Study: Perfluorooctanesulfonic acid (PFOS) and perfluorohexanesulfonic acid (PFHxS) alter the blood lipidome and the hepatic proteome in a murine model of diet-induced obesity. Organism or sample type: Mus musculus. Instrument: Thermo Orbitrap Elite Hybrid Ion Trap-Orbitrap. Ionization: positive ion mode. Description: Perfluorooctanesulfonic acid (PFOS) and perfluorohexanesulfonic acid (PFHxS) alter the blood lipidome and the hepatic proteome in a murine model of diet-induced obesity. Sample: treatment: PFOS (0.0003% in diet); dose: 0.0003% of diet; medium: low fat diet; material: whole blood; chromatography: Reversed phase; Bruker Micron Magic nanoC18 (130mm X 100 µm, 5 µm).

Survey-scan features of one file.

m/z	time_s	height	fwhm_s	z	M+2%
354.579	2470	3.3e3	21	-	-
355.516	2470	3.2e3	21	-	-
355.357	2470	3.1e3	24	-	-
355.538	2470	2.3e3	38	-	-
355.576	2470	2.3e3	24	-	-
355.385	2470	2.2e3	51	-	-
355.593	2470	1.9e3	49	-	-
354.807	2477	4.4e3	35	-	-
376.076	2477	3.6e3	32	-	-
354.745	2477	2.8e3	46	-	-
355.651	2477	1.6e3	41	-	-
389.112	2479	1.6e4	32	-	-
709.166	2479	7.7e3	13	-	-
603.157	2479	4.5e3	28	-	-
567.049	2479	4.5e3	49	-	-
354.609	2479	4.1e3	21	1	-
355.493	2479	3.9e3	31	-	-
1082.259	2479	3.4e3	20	-	-
383.044	2479	3.4e3	61	-	-
931.492	2479	3.3e3	13	-	-
753.612	2479	3.2e3	20	-	-
649.123	2479	2.8e3	20	-	-
1296.363	2479	2.8e3	21	-	-
355.552	2479	2.8e3	51	-	-
980.276	2479	2.7e3	13	-	-
621.112	2479	2.5e3	13	-	-
618.122	2479	2.5e3	27	-	-
355.498	2479	2.5e3	38	-	-
487.359	2479	2.2e3	31	-	-
467.102	2479	2.0e3	38	-	-
755.152	2479	1.9e3	72	-	-
625.019	2479	1.9e3	72	-	-
450.114	2479	1.8e3	58	-	-
1294.363	2479	1.8e3	34	-	-
354.557	2484	1.5e3	31	-	-
371.383	2484	1.1e3	31	-	-
354.683	2490	5.3e3	27	-	-
354.574	2490	2.6e3	42	-	-
355.607	2490	2.4e3	17	-	-
357.955	2490	2.3e3	33	-	-
